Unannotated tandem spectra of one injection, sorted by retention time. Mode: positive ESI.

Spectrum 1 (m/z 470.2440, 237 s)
89.0578:201 116.0704:218 131.0687:145 133.0826:276 156.0719:184 180.0995:153 362.1400:167 436.1695:223 443.4673:138 451.3068:141 468.2905:160 470.2391:999

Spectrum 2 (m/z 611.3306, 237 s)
89.0584:24 133.0835:27 177.1110:20 195.1193:6 243.1204:6 252.1269:7 287.1506:6 600.3278:7 608.3169:147 608.8177:90 609.3188:62 609.8228:29 611.3249:999

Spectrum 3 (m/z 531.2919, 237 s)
89.0578:9 133.0833:9 180.1068:12 221.1387:10 261.1301:10 405.1993:9 435.7001:9 522.9972:9 528.1370:13 528.1904:14 528.2795:53 528.7798:36 529.2025:15 529.2809:20 531.2877:999

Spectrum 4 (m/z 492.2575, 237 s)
136.0745:37 180.0955:40 229.1260:27 318.8680:36 358.0801:33 371.2073:31 463.8622:30 486.1971:32 489.2314:80 489.7468:42 492.2539:999

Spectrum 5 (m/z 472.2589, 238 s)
89.0581:86 122.0655:44 133.0820:82 167.0843:49 180.1082:46 418.0367:43 469.2368:54 469.7410:71 470.1550:45 470.2416:146 470.7388:164 472.2566:999

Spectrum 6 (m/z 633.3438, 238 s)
87.0430:6 89.0579:28 133.0844:47 134.0873:5 155.0694:9 175.0912:5 177.1098:16 201.1060:7 287.1450:10 327.1953:7 481.2539:6 630.3289:135 630.8312:81 631.2280:8 631.3333:72 631.8305:26 633.3381:999

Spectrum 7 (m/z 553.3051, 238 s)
86.0960:11 177.1107:12 180.0909:8 221.1355:9 308.1570:9 317.1373:9 397.0331:8 473.1176:8 482.2748:9 532.2667:20 533.2313:11 542.2621:10 550.2895:47 550.7905:12 551.2107:10 551.2814:16 553.3004:999

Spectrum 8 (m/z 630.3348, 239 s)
89.0579:117 95.0470:24 133.0846:184 137.0547:45 177.1089:77 195.1254:62 261.1281:25 289.1646:22 302.0681:30 349.1819:23 393.2058:38 437.2387:54 477.2416:24 507.3826:23 525.2895:26 616.1738:30 622.8695:21 627.7983:25 628.6724:32 630.3275:999

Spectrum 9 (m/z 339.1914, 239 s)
79.0514:63 96.0415:56 122.0580:56 136.0732:872 137.0770:162 146.0547:60 164.0685:999 165.0700:107 181.0535:53 182.0771:69 299.0977:53

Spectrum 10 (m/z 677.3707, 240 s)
89.0577:44 113.0565:13 133.0836:88 177.1130:26 221.1358:14 239.1459:20 244.0903:14 283.1732:18 375.2066:25 543.3015:12 611.3250:12 622.0272:12 656.3437:12 666.3723:19 666.8741:15 674.3576:124 674.8613:89 675.2450:12 675.2745:14 675.3558:85 675.8532:17 677.3641:999

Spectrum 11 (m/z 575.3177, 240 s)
133.0832:31 180.0989:14 269.1467:23 293.1399:13 382.1491:15 447.2209:13 465.1916:15 480.8090:13 522.4198:13 525.2830:21 543.1286:17 569.3068:12 572.2533:17 572.3030:127 572.8044:77 573.1553:12 573.2441:22 573.3002:36 573.8138:13 575.3127:999

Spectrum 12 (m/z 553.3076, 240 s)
89.0581:275 116.0659:69 133.0832:388 145.0826:137 155.0979:73 177.1089:199 244.1332:54 278.1064:56 509.1004:57 550.2258:69 550.3290:69 550.7902:97 551.3567:60 553.3000:999

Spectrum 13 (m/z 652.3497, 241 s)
89.0583:89 133.0839:156 134.0892:25 144.0760:22 155.0677:24 177.1083:98 178.1149:31 186.0864:23 221.1365:42 239.1434:24 243.1150:25 305.1551:26 349.1801:46 393.2015:37 419.2284:37 437.2377:28 481.2531:36 525.2913:39 609.3063:27 644.3604:51 644.8542:26 652.3439:999

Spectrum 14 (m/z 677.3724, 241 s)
89.0578:69 131.0682:10 133.0839:107 175.0976:11 177.1097:53 178.1129:14 221.1342:18 243.1237:12 261.1264:9 283.1722:16 287.1444:10 375.1942:17 437.2304:13 463.2458:10 622.3431:9 656.8338:10 674.3557:138 674.8585:92 675.2766:10 675.3634:55 675.8588:28 677.3643:999

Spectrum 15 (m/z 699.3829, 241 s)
89.0562:23 133.0835:51 177.1112:36 221.1373:19 254.1460:17 349.1828:32 393.2024:15 524.5670:13 633.3500:15 644.0190:41 652.3040:17 655.8536:19 677.2531:13 684.2262:13 688.3975:23 696.2743:25 696.3602:134 696.4523:13 696.8745:132 697.3766:108 697.8716:47 699.3767:999

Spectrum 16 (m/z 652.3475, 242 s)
89.0582:410 133.0842:434 155.0663:46 177.1091:263 180.1010:51 199.0895:44 239.1456:92 243.1180:55 265.1605:51 283.1715:42 287.1472:44 296.1487:41 305.1567:77 327.1955:93 328.1986:52 331.1720:67 371.2228:67 376.2039:47 437.2307:67 600.3331:48 622.0226:44 652.3456:999

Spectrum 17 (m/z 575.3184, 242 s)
133.0835:237 166.0833:46 177.1057:98 215.1396:63 283.1671:55 471.1500:49 537.2825:52 557.2392:44 564.1773:47 572.2974:153 573.0120:44 573.1479:45 573.2559:56 573.3094:76 575.3134:999

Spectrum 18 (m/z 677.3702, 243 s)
89.0584:34 133.0836:44 177.1102:29 178.1133:7 199.0920:9 217.1036:6 221.1411:6 239.1440:5 261.1292:12 287.1468:11 349.1839:9 372.2277:6 393.2132:5 437.2343:6 481.2582:7 666.3702:6 674.2791:5 674.3553:141 674.8547:101 675.3640:41 675.8630:19 677.3636:999

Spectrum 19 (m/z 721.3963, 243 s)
89.0577:47 133.0821:58 177.1093:28 232.1217:15 263.1495:15 569.3093:15 637.0574:16 660.4514:18 674.3237:20 678.8476:17 718.2813:24 718.3793:145 718.8841:155 719.3094:26 719.3789:62 719.8745:51 721.3915:999

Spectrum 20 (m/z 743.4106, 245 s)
89.0579:41 133.0823:77 177.1075:19 178.1095:19 221.1352:18 282.0942:18 305.1534:39 463.2628:31 525.2870:21 569.3134:25 641.8217:19 644.0077:18 705.9795:25 727.1962:18 732.9166:18 740.2820:29 740.3957:159 740.8981:94 741.3426:38 741.3967:68 741.8836:26 743.4028:999

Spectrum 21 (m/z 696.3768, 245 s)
89.0581:473 133.0835:438 137.0545:63 175.0919:178 177.1082:258 221.1046:71 221.1364:144 239.1406:134 283.1726:71 284.1709:63 287.1438:159 327.1984:78 371.2179:114 393.1994:87 419.2232:100 481.2670:107 569.3080:87 677.3954:63 688.3929:88 689.3889:78 694.2617:65 696.3706:999

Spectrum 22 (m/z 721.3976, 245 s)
89.0592:35 131.0735:7 133.0843:68 175.0944:14 177.1082:17 215.1065:7 217.1056:8 221.1358:9 243.1205:7 327.1985:11 331.1712:12 459.2771:9 481.2660:10 507.2678:7 569.3107:8 710.4050:9 710.8961:8 718.3818:112 718.8846:97 719.3914:42 719.8879:18 721.3907:999

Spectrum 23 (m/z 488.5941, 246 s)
89.0601:192 133.0841:80 152.1045:78 180.0974:97 229.1551:60 243.1270:71 251.0867:201 285.1184:82 305.1657:55 346.1524:59 360.1705:63 371.1806:75 383.1416:57 393.2114:79 394.9835:56 410.1771:58 415.1917:60 431.1703:86 437.2445:146 486.5863:287 486.9207:542 488.5889:999

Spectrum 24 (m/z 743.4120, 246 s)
133.0825:165 175.0958:29 177.1100:111 221.1313:29 239.1429:32 261.1279:33 265.1593:43 283.1717:69 327.1957:34 371.2302:45 419.2220:25 463.2553:49 504.3044:25 644.0058:26 722.3708:27 724.2689:23 732.8909:45 740.3942:244 740.9006:122 741.3956:96 743.4023:999

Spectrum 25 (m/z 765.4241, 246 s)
89.0576:61 133.0837:58 177.1118:95 305.1575:36 305.1833:32 340.1852:31 437.2307:33 621.8340:32 622.0397:65 718.3434:37 739.9662:33 754.4657:30 762.3996:108 762.9091:144 763.4102:188 763.9119:47 765.4168:999

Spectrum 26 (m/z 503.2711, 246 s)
89.0573:194 133.0862:113 154.0884:132 177.1110:138 199.0915:113 210.0883:127 211.0866:155 261.0920:107 305.1516:127 335.1298:107 349.1816:136 353.1958:90 393.2117:141 420.9154:90 437.2369:110 457.0708:98 481.2623:195 501.2591:999 501.5916:579

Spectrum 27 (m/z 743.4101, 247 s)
89.0581:52 133.0835:78 155.0731:10 177.1063:16 221.1340:13 243.1185:13 283.1703:12 287.1529:13 305.1559:15 349.1812:11 393.2080:10 419.2200:11 481.7680:10 569.3146:12 622.0179:10 732.4176:14 733.4255:11 740.3932:138 740.9016:118 741.4150:32 741.9000:17 743.4052:999

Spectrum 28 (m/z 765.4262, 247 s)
133.0816:125 173.0840:43 177.1110:84 283.1741:48 288.9204:37 305.1807:27 327.2000:27 394.2041:31 602.6904:27 744.3759:34 762.4141:85 762.9034:57 763.3779:42 765.4155:999

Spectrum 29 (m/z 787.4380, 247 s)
133.0834:156 137.0608:43 177.1128:49 221.1365:62 283.1780:32 327.1972:44 371.2262:38 415.2578:32 481.2607:38 503.3160:39 614.3295:30 622.0217:35 723.9475:30 724.2950:33 766.4479:30 777.4437:34 784.4260:102 784.7789:36 784.9265:109 785.4529:39 785.9174:34 787.4280:999

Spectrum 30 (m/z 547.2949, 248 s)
89.0580:125 133.0872:62 177.1121:101 261.1198:55 305.1505:81 327.1710:171 393.2127:55 417.3929:56 432.2733:57 437.2359:62 455.2476:64 465.1234:89 468.8686:63 481.2610:86 515.9193:85 525.2853:92 536.2763:79 545.2863:455 545.6155:124 547.2884:999

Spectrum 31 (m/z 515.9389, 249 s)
73.0273:114 89.0571:151 133.0824:285 177.1093:82 188.0993:78 221.1363:80 229.1494:132 348.0559:123 349.1742:94 373.1233:82 389.1714:94 392.1481:94 425.0169:80 437.2310:201 456.2569:85 477.1609:82 481.2607:225 498.1748:107 514.0604:80 514.2296:123 514.2674:93 515.9327:999

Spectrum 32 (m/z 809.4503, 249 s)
133.0836:99 177.1103:155 613.4160:65 790.3522:66 795.2672:58 806.4457:128 806.9605:77 807.4315:81 807.9380:85 809.4416:999

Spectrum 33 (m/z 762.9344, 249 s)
89.0594:423 133.0842:999 147.0375:133 175.0928:133 177.1108:785 199.0960:131 219.1158:144 239.1430:164 243.1177:155 261.1284:148 283.1740:242 287.1436:273 327.2089:129 371.2257:153 437.2365:144 463.2510:140 472.9691:137 607.4294:146 753.4700:181 754.4486:157 754.9341:148 761.3416:159

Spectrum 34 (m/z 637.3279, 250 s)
229.1165:12 271.1429:34 343.1628:389 344.1705:999 345.1729:240 346.1751:33 365.1964:15 379.2534:11 396.2216:10 454.2363:13 468.2508:29 469.2552:217 470.2574:64 471.2578:19 494.2243:10 510.2151:16 510.2425:15 511.2398:13 512.2406:155 513.2434:70 599.1575:11 637.3245:421

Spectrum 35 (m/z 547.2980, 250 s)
89.0592:304 133.0822:165 153.0538:58 290.1681:53 327.1678:54 329.1432:59 349.1796:63 366.8654:64 393.2042:62 420.1743:122 422.1982:60 430.1175:65 456.1523:54 462.4890:51 524.2482:65 525.2817:105 527.2443:53 544.2289:66 545.2441:83 545.2844:265 545.6078:147 547.2918:999

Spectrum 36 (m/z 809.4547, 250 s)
175.0992:56 177.1137:72 221.1337:83 239.1443:56 349.1855:59 393.2005:47 424.0465:63 717.3201:51 806.4457:157 806.9462:122 807.3688:48 807.4310:85 809.4433:999

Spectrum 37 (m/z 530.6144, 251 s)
89.0584:999 99.0418:180 131.0651:169 133.0844:474 144.0741:161 159.1061:154 261.1284:257 272.1440:133 305.1541:150 306.1547:199 349.1984:186 353.1668:171 382.9371:129 393.2072:242 437.2332:371 481.2616:176 499.2176:137 515.9167:167 524.8728:146 525.2917:150 528.2951:139 530.6091:823

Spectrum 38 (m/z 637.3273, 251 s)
116.0689:33 120.0786:42 180.0969:29 275.0757:35 305.1589:36 343.1623:380 343.2560:32 344.1718:999 345.1743:208 364.1496:29 386.2061:47 468.1627:31 469.1071:29 469.2603:176 470.2560:85 471.2656:42 498.0305:29 511.2939:30 512.2458:101 513.2382:70 513.2972:32 637.3213:447

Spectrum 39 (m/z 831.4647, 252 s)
177.1128:161 221.1315:53 283.1705:64 483.1585:54 541.4515:54 644.0237:67 670.4752:61 820.4708:75 820.9775:60 828.4318:63 828.9775:99 829.4730:62 831.4570:999

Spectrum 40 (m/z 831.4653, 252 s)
89.0581:128 133.0830:111 221.1287:51 283.1763:45 638.3546:42 644.0170:44 651.2611:44 698.3337:41 821.4503:51 828.2445:44 828.3306:65 828.4597:71 829.0236:58 829.4598:133 831.4591:999

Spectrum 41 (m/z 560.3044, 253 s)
89.0586:378 133.0837:999 177.1088:432 261.1302:238 291.1645:224 305.1452:224 393.2019:222 397.3325:194 421.2468:159 471.2458:164 481.2556:219 482.2695:194 515.2091:170 526.2928:222 530.9336:181 552.6315:200 557.1068:162

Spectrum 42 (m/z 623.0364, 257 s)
331.9522:59 353.9515:40 393.9681:115 413.9735:109 415.9688:86 455.9806:113 457.9740:39 475.9928:142 477.9869:236 540.0059:717 541.0034:81 558.0141:168 623.0325:999

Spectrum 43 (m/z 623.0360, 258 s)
331.9529:111 351.9576:66 393.9695:164 413.9709:80 415.9707:97 455.9833:98 457.9880:46 475.9922:130 477.9883:291 540.0052:805 541.0071:100 558.0153:260 559.0200:37 620.6699:38 623.0314:999

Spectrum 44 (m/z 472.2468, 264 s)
83.0849:43 116.0701:43 123.0411:43 124.0723:83 168.0672:82 168.0939:49 180.0995:999 181.1026:140 263.0760:39 273.1173:39 280.0451:40 303.1681:167 305.0813:48 347.1574:243 348.1595:53 399.0365:52

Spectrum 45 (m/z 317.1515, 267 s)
83.0841:595 84.0900:162 119.0822:189 126.0891:999 206.0471:322 207.0594:169 218.0455:138 224.0562:617 242.0661:298 254.0690:223 302.1298:152 315.0836:162

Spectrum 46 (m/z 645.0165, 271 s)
133.0823:271 166.0831:323 168.1005:237 319.1167:252 593.1741:244 643.2729:214 645.0191:999

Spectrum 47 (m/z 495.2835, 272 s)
89.0596:66 109.0973:49 126.0910:56 177.1057:81 241.0835:51 251.0577:49 371.1342:58 396.3295:278 397.3362:54 414.3355:999 415.3337:271 492.2245:49 493.2853:74

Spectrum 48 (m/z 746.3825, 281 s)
275.1808:89 293.1787:81 454.2095:103 455.2048:117 728.3745:89 729.3712:98 744.3696:110 746.3737:999

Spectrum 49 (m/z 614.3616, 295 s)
80.0539:81 89.0585:140 102.0660:51 124.0795:90 126.0867:38 133.0831:276 139.0476:23 144.0744:40 166.0862:31 168.1071:23 177.1090:95 180.0993:999 181.1022:90 188.1008:32 192.0927:27 207.7883:36 210.1124:32 221.1341:26 232.1269:44 233.0674:24 277.0947:26 305.1842:105

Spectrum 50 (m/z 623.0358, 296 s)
89.0586:138 102.0658:58 124.0776:47 133.0841:129 144.0725:44 177.1089:58 289.9389:56 290.9295:47 331.9543:60 351.9587:41 353.9530:42 393.9723:93 413.9765:104 415.9735:123 455.9850:140 475.9936:140 477.9881:372 478.9810:41 540.0056:871 541.0077:84 558.0169:297 623.0315:999

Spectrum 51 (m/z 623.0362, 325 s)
290.9251:39 291.9406:55 331.9489:79 351.9569:44 393.9658:131 413.9742:91 415.9740:126 455.9858:136 457.9855:46 475.9952:104 477.9905:244 540.0047:790 541.0081:58 558.0164:244 623.0320:999

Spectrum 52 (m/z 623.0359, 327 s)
331.9505:52 393.9684:97 413.9748:80 415.9744:102 455.9861:140 457.9832:40 475.9929:117 477.9872:292 540.0059:784 541.0085:75 558.0149:199 559.0095:39 623.0317:999

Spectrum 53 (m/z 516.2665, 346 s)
410.2087:10 413.2339:10 429.2289:286 430.2331:82 431.2390:24 447.2418:326 448.2436:93 449.2481:37 465.2506:999 466.2557:263 467.2567:61 468.2577:13 469.2607:28 475.2356:30 483.2693:21 484.2712:17 493.2447:44 494.2440:15

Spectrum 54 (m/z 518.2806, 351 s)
161.1345:39 395.2236:293 396.2207:92 413.2346:736 414.2354:165 429.2293:175 430.2375:55 431.2440:999 432.2475:306 447.2425:117 448.2440:43 449.2576:611 450.2590:118 454.2678:35 465.2508:222 466.2621:82 467.2641:92 469.2385:37 473.2904:40 477.2367:38 495.2618:65 496.2515:39

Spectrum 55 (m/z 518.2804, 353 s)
234.8467:41 279.0035:43 289.1718:43 395.2209:188 396.2232:50 413.2336:654 414.2353:130 429.2324:159 431.2443:999 432.2462:253 433.2638:45 447.2393:318 448.2520:77 449.2591:612 450.2588:105 465.2524:280 466.2550:71 467.2708:175 468.2680:132 495.2637:70

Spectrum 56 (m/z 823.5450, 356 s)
309.2535:142 355.2604:140 373.2701:436 374.2704:96 391.2812:375 410.2567:78 413.2655:229 429.2371:141 430.2406:81 435.2455:999 436.2479:295 465.2532:121 605.3954:85 605.8977:117 624.3699:326 624.8712:331 625.3714:167 805.5155:281 806.5219:175 819.5126:396 820.5128:355 821.5208:408

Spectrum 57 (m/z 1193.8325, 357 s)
413.2651:926 414.2682:240 415.2739:30 431.2773:29 605.3965:47 605.8966:42 606.4025:20 803.5449:999 804.5477:508 805.5511:156 806.5521:28

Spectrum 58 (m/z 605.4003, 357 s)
309.2562:114 310.2566:23 337.2506:43 355.2618:169 356.2636:42 373.2736:194 374.2779:57 391.2791:64 392.2447:51 392.2847:32 392.7531:21 401.2514:321 401.7533:137 402.2560:64 410.2560:812 410.7574:423 411.2579:131 411.7547:20 412.2555:25 419.2601:31 596.8939:22 605.3959:999

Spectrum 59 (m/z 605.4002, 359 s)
309.2572:113 355.2638:275 356.2649:102 373.2722:353 391.2779:169 392.2393:62 392.7462:97 401.2511:268 401.7520:211 402.2562:135 410.2567:999 410.7595:419 411.2572:200 413.2665:67 419.2669:66 432.2353:69 435.2449:62 469.2247:60 539.2074:72 589.2905:81 596.3862:117 605.3938:804

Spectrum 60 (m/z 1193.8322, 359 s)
413.2666:999 414.2682:271 415.2706:55 803.5391:841 804.5542:451 805.5652:78 806.5566:116

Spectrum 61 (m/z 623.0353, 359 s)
125.9888:36 269.9378:46 289.9381:53 331.9523:69 351.9593:58 353.9579:35 393.9686:134 413.9774:72 415.9722:129 455.9852:147 457.9845:52 475.9943:160 477.9905:295 540.0051:692 541.0074:90 558.0162:250 623.0323:999

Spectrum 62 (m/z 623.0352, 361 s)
287.9493:65 289.9400:67 331.9524:82 351.9593:97 353.9522:55 393.9675:186 413.9731:128 415.9719:152 455.9853:213 457.9817:78 475.9969:153 477.9873:365 478.9901:74 540.0049:999 541.0070:114 558.0154:300 623.0304:963

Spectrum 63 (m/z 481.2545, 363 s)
133.0957:30 333.2373:45 415.2157:43 433.2297:999 434.2326:212 435.1935:35 435.2415:207 436.2433:53 437.2434:42 445.2215:77 461.1997:55

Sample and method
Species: Homo sapiens
MS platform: maXis
Sample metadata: material: feces; clinical group: Crohn's disease
Study: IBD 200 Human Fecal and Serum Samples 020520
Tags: human, fecal, IBD
Repository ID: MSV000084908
